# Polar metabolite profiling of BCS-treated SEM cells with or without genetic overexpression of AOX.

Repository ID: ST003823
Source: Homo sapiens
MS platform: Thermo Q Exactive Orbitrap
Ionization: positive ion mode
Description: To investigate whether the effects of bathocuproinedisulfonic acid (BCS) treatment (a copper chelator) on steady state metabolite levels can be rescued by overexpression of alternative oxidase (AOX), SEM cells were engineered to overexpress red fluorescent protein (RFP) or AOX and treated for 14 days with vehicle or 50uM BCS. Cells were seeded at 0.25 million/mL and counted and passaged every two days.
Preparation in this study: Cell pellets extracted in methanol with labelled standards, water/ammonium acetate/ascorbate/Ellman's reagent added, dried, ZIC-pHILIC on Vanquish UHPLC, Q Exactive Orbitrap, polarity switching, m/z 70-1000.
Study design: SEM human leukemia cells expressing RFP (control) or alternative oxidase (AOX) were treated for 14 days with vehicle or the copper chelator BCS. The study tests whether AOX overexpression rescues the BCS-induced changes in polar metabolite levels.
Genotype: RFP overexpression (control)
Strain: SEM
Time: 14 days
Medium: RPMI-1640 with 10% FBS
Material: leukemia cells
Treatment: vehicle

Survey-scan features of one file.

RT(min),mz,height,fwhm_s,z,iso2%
0.32,158.093,3.7e4,78,-,-
0.49,400.885,3.6e4,90,-,-
0.72,614.477,3.5e4,30,-,-
0.75,237.195,5.4e5,54,1,-
0.75,445.381,4.1e4,80,-,-
0.75,286.248,4.1e4,18,-,-
1.08,182.190,2.6e5,49,1,-
1.08,199.216,6.7e4,32,-,-
1.34,211.180,5.1e4,65,-,-
1.73,886.547,5.8e5,7,-,-
1.73,339.287,5.8e5,7,1,-
1.73,387.288,2.4e5,5,-,-
1.73,909.540,2.4e5,7,-,-
1.73,179.125,1.5e5,62,-,-
1.75,280.262,3.8e5,6,-,-
1.75,932.616,3.6e5,6,1,-
1.75,930.601,3.6e5,6,1,-
1.75,655.561,3.3e5,7,-,-
1.75,863.554,2.6e5,6,1,-
1.75,653.546,2.5e5,4,-,-
1.75,928.585,2.3e5,7,-,-
1.75,599.501,2.3e5,6,-,-
1.75,876.552,2.1e5,6,-,-
1.75,341.303,2.0e5,6,-,-
1.75,575.500,2.0e5,6,-,-
1.75,337.328,1.7e5,7,-,-
1.75,601.517,1.5e5,7,-,-
1.75,834.523,1.1e5,6,-,-
1.78,748.517,5.8e5,9,-,-
1.78,90.065,5.5e5,6,-,-
1.78,749.521,5.4e5,9,-,-
1.78,880.580,4.8e5,9,1,-
1.78,87.839,4.1e5,9,-,-
1.78,865.569,2.9e5,7,1,-
1.78,774.534,2.3e5,6,-,-
1.78,684.548,2.2e5,6,-,-
1.78,631.559,2.0e5,6,-,-
1.78,87.950,1.9e5,7,-,-
1.80,672.268,5.9e5,9,1,-
1.80,692.288,4.4e5,7,-,-
1.80,610.178,4.2e5,13,-,-
1.80,884.606,4.1e5,9,-,-
1.80,436.339,3.9e5,7,-,-
1.80,190.049,3.7e5,6,-,-
1.80,688.258,3.5e5,9,-,-
1.80,611.179,2.9e5,9,-,-
1.80,721.500,1.7e5,7,-,-
1.80,80.502,1.6e5,7,-,-
1.83,85.394,4.7e5,9,-,-
1.83,742.568,4.6e5,13,1,-
1.83,429.287,4.5e5,6,-,-
1.83,864.633,4.5e5,20,-,-
1.83,637.300,4.3e5,7,-,-
1.83,758.212,4.3e5,16,1,67
1.83,87.062,4.3e5,7,-,-
1.83,764.515,4.0e5,6,1,-
1.83,648.624,3.9e5,23,-,-
1.83,82.950,3.9e5,10,-,-
1.83,425.009,3.8e5,10,-,-
1.83,90.289,3.6e5,6,-,-
1.83,92.508,3.3e5,7,-,-
1.83,722.505,3.2e5,9,-,-
1.83,84.730,3.0e5,9,-,-
1.83,89.618,2.9e5,7,-,-
1.83,92.956,2.9e5,12,-,-
1.83,732.335,2.7e5,6,-,-
1.83,82.727,2.3e5,7,-,-
1.83,71.085,2.2e5,7,-,-
1.83,85.170,2.0e5,9,-,-
1.85,89.953,5.1e5,7,-,-
1.85,820.578,4.4e5,9,1,-
1.85,81.618,4.4e5,13,-,-
1.85,728.552,4.0e5,15,-,-
1.85,733.582,4.0e5,10,-,-
1.85,870.986,3.9e5,6,-,-
1.85,826.623,3.5e5,12,-,-
1.85,462.965,3.1e5,6,-,-
1.85,88.512,3.0e5,7,-,-
1.85,443.303,2.8e5,7,-,-
1.85,449.147,2.7e5,6,-,-
1.85,778.530,2.3e5,10,-,-
1.85,85.398,2.3e5,9,-,-
1.85,86.065,2.2e5,13,-,-
1.85,92.844,2.1e5,7,-,-
1.85,85.841,2.0e5,7,-,-
1.85,93.068,1.9e5,6,-,-
1.87,87.397,5.9e5,13,-,-
1.87,477.378,5.2e5,10,-,-
1.87,449.347,5.0e5,9,-,-
1.87,738.537,4.5e5,10,-,-
1.87,82.951,4.4e5,10,-,-
1.87,84.731,3.8e5,10,-,-
1.87,81.392,3.8e5,13,-,-
1.87,89.840,3.5e5,16,-,-
1.87,740.551,3.5e5,9,-,-
1.87,890.652,3.3e5,18,-,-
1.87,764.550,3.3e5,12,-,-
1.87,87.846,3.1e5,10,-,-
1.87,88.288,2.7e5,12,-,-
1.87,81.616,2.4e5,12,-,-
1.87,81.170,1.9e5,7,-,-
1.87,90.513,1.8e5,9,-,-
1.90,842.651,5.6e5,18,1,-
1.90,463.362,5.1e5,12,-,-
1.90,87.733,2.8e5,13,-,-
1.90,78.284,2.2e5,9,-,-
1.90,664.524,2.0e5,6,-,-
1.90,81.729,1.7e5,12,-,-
1.92,716.517,5.9e5,15,-,-
1.92,453.366,5.8e5,12,-,-
1.92,368.262,5.6e5,7,-,-
1.92,502.040,5.0e5,12,-,-
1.92,305.246,3.9e5,9,-,-
1.92,78.503,3.8e5,10,-,-
1.92,303.230,3.8e5,7,-,-
1.92,758.594,3.6e5,10,-,-
1.92,819.602,3.5e5,10,-,-
1.92,759.597,3.5e5,7,-,-
1.92,308.278,3.3e5,9,-,-
1.92,84.283,3.2e5,13,-,-
1.92,418.241,3.0e5,9,-,-
1.92,692.517,3.0e5,13,-,-
1.92,505.410,2.9e5,13,-,-
1.92,85.394,2.7e5,10,-,-
1.92,437.371,2.7e5,10,-,-
1.92,682.553,1.7e5,13,-,-
1.95,321.241,6.0e5,10,-,-
1.95,776.601,5.4e5,13,-,-
1.95,299.160,4.9e5,6,-,-
1.95,802.622,4.7e5,18,1,-
1.95,277.200,4.3e5,6,-,-
1.95,689.551,4.2e5,12,-,-
1.95,331.001,3.6e5,13,-,-
1.95,233.153,2.0e5,7,-,-
1.95,221.117,2.0e5,7,-,-
1.97,402.189,5.9e5,12,-,-
1.97,162.076,5.8e5,7,-,-
1.97,106.013,5.3e5,7,-,-
1.97,294.226,5.1e5,7,-,-
1.97,265.179,5.0e5,9,-,-
1.97,530.287,4.9e5,10,-,-
1.97,717.584,4.7e5,13,-,-
1.97,78.285,4.6e5,10,-,-
1.97,319.225,4.6e5,9,-,-
1.97,306.124,3.8e5,10,-,-
1.97,354.247,3.2e5,10,-,-
1.97,267.195,3.1e5,7,-,-
1.97,199.132,2.8e5,12,-,-
1.97,424.025,2.7e5,6,-,-
1.97,78.173,2.6e5,15,-,-
1.97,353.077,2.6e5,9,-,-
1.97,269.210,2.4e5,10,-,-
1.97,256.226,2.4e5,12,-,-
1.97,98.984,2.4e5,15,-,-
1.97,377.176,2.2e5,10,-,-
2.00,260.164,5.6e5,9,-,-
2.00,279.179,5.4e5,6,-,-
2.00,205.158,5.4e5,10,-,-
2.00,209.153,5.4e5,24,-,-
2.00,233.174,5.0e5,7,-,-
2.00,278.093,4.7e5,7,-,-
2.00,817.643,4.7e5,21,-,-
2.00,101.059,4.6e5,13,-,-
2.00,290.170,3.6e5,7,-,-
2.00,316.210,3.4e5,7,-,-
2.00,296.205,3.0e5,7,-,-
2.00,195.138,2.9e5,12,-,-
2.00,185.117,2.8e5,10,-,-
2.00,115.075,2.5e5,27,-,-
2.00,870.684,2.4e5,19,-,-
2.00,750.615,1.9e5,10,-,-
2.02,235.153,5.9e5,7,-,-
2.02,191.164,5.8e5,10,-,-
2.02,158.154,5.6e5,69,-,-
2.02,117.091,5.5e5,9,-,-
2.02,167.106,4.9e5,7,-,-
2.02,501.113,4.8e5,10,-,-
2.02,255.158,4.5e5,9,-,-
2.02,225.195,3.2e5,10,-,-
2.02,181.122,3.1e5,10,-,-
2.02,973.729,3.0e5,13,-,-
2.02,487.097,2.6e5,12,-,-
2.02,844.667,2.2e5,18,-,-
2.02,223.169,2.0e5,9,-,-
2.02,286.248,1.7e5,7,-,-
2.05,378.985,5.7e5,6,-,-
2.05,787.658,5.4e5,27,1,-
2.05,326.252,5.2e5,9,-,-
2.05,123.080,4.6e5,21,-,-
2.05,482.322,4.6e5,10,-,-
2.05,221.138,4.0e5,7,-,-
2.05,370.278,3.8e5,7,-,-
2.05,211.132,2.7e5,22,-,-
2.05,249.169,2.5e5,7,-,-
2.05,541.145,2.5e5,6,-,-
2.05,273.253,2.5e5,9,-,-
2.05,256.154,2.0e5,18,-,-
2.05,300.216,1.7e5,6,-,-
2.07,330.335,4.7e5,10,-,-
2.07,113.059,4.0e5,9,-,-
2.07,200.164,3.7e5,15,-,-
2.07,114.037,3.6e5,7,-,-
2.07,153.091,3.4e5,10,-,-
2.07,219.122,3.4e5,6,-,-
2.07,234.133,3.3e5,12,-,-
2.07,173.080,2.7e5,18,-,-
2.07,225.148,2.7e5,9,-,-
2.07,517.329,2.5e5,6,-,-
2.07,197.153,2.4e5,6,-,-
2.07,776.548,2.3e5,18,-,-
2.07,312.114,2.0e5,16,-,-
2.09,352.131,5.7e5,7,-,-
2.09,510.390,4.8e5,9,-,-
2.09,241.169,4.3e5,10,-,-
2.09,393.157,4.1e5,6,-,-
2.09,91.054,3.3e5,7,-,-
2.09,312.237,3.1e5,6,-,-
2.09,285.216,2.0e5,7,-,-
2.09,229.143,1.8e5,13,-,-
2.09,321.017,1.8e5,7,-,-
2.09,397.304,1.7e5,7,-,-
2.12,258.206,4.7e5,10,-,-
2.12,233.078,3.8e5,6,-,-
2.12,220.133,3.5e5,7,-,-
2.12,324.164,3.3e5,6,-,-
2.12,252.059,3.2e5,7,-,-
2.12,274.201,2.5e5,10,-,-
2.12,608.384,2.5e5,10,-,-
2.12,288.216,2.5e5,10,-,-
2.12,139.075,2.4e5,12,-,-
2.12,974.739,2.2e5,19,-,-
2.12,371.313,2.0e5,21,-,-
2.12,510.354,1.9e5,7,-,-
2.12,151.111,1.6e5,12,-,-
2.12,210.148,1.6e5,15,-,-
2.12,241.143,1.3e5,6,-,-
2.12,228.122,1.3e5,7,-,-
2.14,240.195,5.6e5,9,-,-
2.14,473.081,5.5e5,10,-,-
2.14,281.195,5.2e5,7,-,-
2.14,564.355,3.7e5,7,-,-
2.14,117.054,3.2e5,6,-,-
2.14,972.725,3.1e5,24,-,-
2.14,482.359,3.0e5,7,-,-
2.14,230.117,2.7e5,6,-,-
2.14,169.085,2.2e5,10,-,-
2.14,186.148,2.1e5,12,-,-
2.14,144.138,1.9e5,93,-,-
2.14,329.242,1.6e5,9,-,-
2.14,168.138,1.4e5,18,-,-
2.14,177.127,1.4e5,15,-,-
2.14,494.323,1.4e5,6,-,-
2.17,520.331,5.9e5,7,-,-
2.17,191.127,3.7e5,7,-,-
2.17,87.091,2.6e5,108,-,-
2.17,155.106,2.5e5,25,-,-
2.17,240.143,2.2e5,7,-,-
2.17,310.110,2.0e5,7,-,-
2.17,270.169,1.8e5,18,-,-
2.17,290.268,1.1e5,13,-,-
2.17,838.549,1.0e5,9,-,-
2.19,274.273,4.2e5,12,-,-
2.19,183.101,3.8e5,9,-,-
2.19,371.325,2.9e5,9,-,-
2.19,345.284,2.5e5,7,-,-
2.19,199.169,2.3e5,13,-,-
2.19,346.155,2.2e5,9,-,-
2.19,491.039,2.2e5,6,-,-
2.19,202.180,2.1e5,13,-,-
2.19,230.138,1.9e5,16,-,-
2.19,513.113,1.4e5,6,-,-
2.19,214.143,1.3e5,6,-,-
2.19,230.247,1.3e5,7,-,-
2.19,872.699,1.2e5,9,-,-
2.22,180.102,5.5e5,12,-,-
2.22,245.174,4.5e5,7,-,-
2.22,294.154,4.2e5,7,-,-
2.22,138.127,3.2e5,6,-,-
2.22,517.120,2.9e5,7,-,-
2.22,277.127,2.9e5,6,-,-
2.22,124.112,2.8e5,7,-,-
2.22,348.063,2.6e5,19,-,-
2.22,173.132,2.6e5,9,-,-
2.22,149.117,2.6e5,13,-,-
2.22,227.177,2.2e5,6,-,-
2.22,254.159,2.2e5,10,-,-
2.22,245.188,2.1e5,6,-,-
2.22,413.020,2.1e5,6,-,-
2.22,191.143,1.9e5,15,-,-
2.22,300.288,1.8e5,12,-,-
2.22,72.044,1.6e5,9,-,-
2.24,179.091,4.5e5,6,-,-
2.24,196.118,3.9e5,6,-,-
2.24,450.319,3.6e5,7,-,-
2.24,432.308,3.2e5,7,-,-
2.24,238.044,2.9e5,6,-,-
2.24,247.087,2.8e5,10,-,-
2.24,136.112,2.0e5,78,-,-
2.24,170.096,1.9e5,1081,-,-
2.24,414.298,1.9e5,6,-,-
2.24,200.128,1.9e5,12,-,-
2.24,327.981,1.9e5,6,-,-
2.24,215.127,1.0e5,10,-,-
2.27,223.154,4.1e5,7,-,-
2.27,156.138,2.5e5,18,-,-
2.27,273.217,2.4e5,6,-,-
2.27,267.180,2.1e5,6,-,-
2.27,158.096,1.9e5,7,-,-
2.27,128.143,1.7e5,102,-,-
2.27,499.098,1.7e5,6,-,-
2.27,185.128,1.6e5,88,-,-
2.27,252.143,1.3e5,9,-,-
2.27,187.096,1.3e5,18,-,-
2.29,269.099,5.3e5,112,-,-
2.29,251.175,4.7e5,7,-,-
2.29,165.112,3.7e5,6,-,-
2.29,451.061,3.4e5,6,-,-
2.29,249.134,2.2e5,9,-,-
2.29,532.438,2.0e5,115,-,-
2.29,165.102,1.8e5,9,-,-
2.29,395.397,1.5e5,7,-,-
2.29,155.117,1.5e5,6,-,-
2.29,725.551,8.7e4,29,-,-
2.32,233.124,5.3e5,6,-,-
2.32,357.237,4.2e5,6,-,-
2.32,219.056,2.7e5,4,-,-
2.32,152.107,2.2e5,16,-,-
2.32,298.163,2.1e5,9,-,-
2.32,518.004,2.1e5,6,-,-
2.32,219.112,2.0e5,7,-,-
2.32,194.117,1.9e5,96,-,-
2.32,167.143,1.9e5,6,-,-
2.32,153.102,1.5e5,10,-,-
2.32,340.210,1.4e5,13,-,-
2.32,126.091,1.4e5,6,-,-
2.32,154.122,1.4e5,18,-,-
2.32,235.117,1.2e5,16,-,-
2.32,202.086,1.2e5,7,-,-
2.32,128.070,1.1e5,80,-,-
2.32,260.148,1.0e5,12,-,-
2.32,193.133,9.8e4,9,-,-
2.32,313.175,9.8e4,13,-,-
2.34,179.128,5.7e5,6,-,-
2.34,174.148,5.6e5,7,-,-
2.34,260.185,5.1e5,7,-,-
2.34,196.096,5.1e5,9,-,-
2.34,367.003,4.8e5,4,-,-
2.34,262.150,4.7e5,6,-,-
2.34,313.966,3.9e5,6,-,-
2.34,251.148,3.5e5,4,-,-
2.34,265.164,3.4e5,6,-,-
2.34,246.169,3.2e5,6,-,-
2.34,156.080,3.2e5,10,-,-
2.34,209.138,3.1e5,6,-,-
2.34,186.112,2.9e5,7,-,-
2.34,135.117,2.6e5,6,-,-
2.34,142.122,2.2e5,22,-,-
2.34,244.154,2.0e5,10,-,-
2.34,136.075,1.8e5,10,-,-
2.34,227.211,1.7e5,13,-,-
2.34,168.102,1.6e5,12,-,-
2.34,151.086,1.2e5,7,-,-
2.34,214.143,1.2e5,9,-,-
2.34,125.107,1.1e5,9,-,-
2.34,269.210,1.0e5,123,-,-
2.34,182.117,8.0e4,19,-,-
2.34,153.138,7.9e4,12,-,-
2.37,177.112,5.9e5,14,-,-
2.37,242.174,4.6e5,7,-,-
2.37,341.168,3.7e5,9,-,-
2.37,191.091,1.8e5,6,-,-
2.37,160.133,1.6e5,15,-,-
2.37,304.108,1.6e5,4,-,-
2.37,195.076,1.5e5,14,-,-
2.37,253.127,8.8e4,10,-,-
2.39,184.133,3.4e5,12,-,-
2.39,183.112,2.6e5,14,-,-
2.39,174.112,1.6e5,41,-,-
2.39,283.029,1.5e5,18,-,-
2.42,250.987,3.5e5,85,-,-
2.42,190.107,1.6e5,106,-,-
2.42,231.170,1.3e5,20,-,-
2.42,154.044,1.2e5,101,-,-
2.42,191.127,9.4e4,32,-,-
2.42,119.089,9.0e4,75,-,-
2.42,228.122,7.9e4,30,-,-
2.42,799.631,6.9e4,14,-,-
2.42,755.566,4.7e4,14,-,-
2.44,247.166,4.5e5,27,-,-
2.44,130.122,1.2e5,15,-,-
2.44,159.185,1.2e5,54,-,-
2.47,240.180,1.3e5,12,-,-
2.47,250.050,7.1e4,50,-,-
2.47,193.002,4.3e4,9,-,-
2.49,798.533,8.4e4,21,-,-
2.49,771.599,7.3e4,11,-,-
2.52,314.179,9.4e4,24,-,-
2.52,248.169,6.5e4,18,-,-
2.52,270.096,6.4e4,12,-,-
2.52,826.565,5.4e4,12,-,-
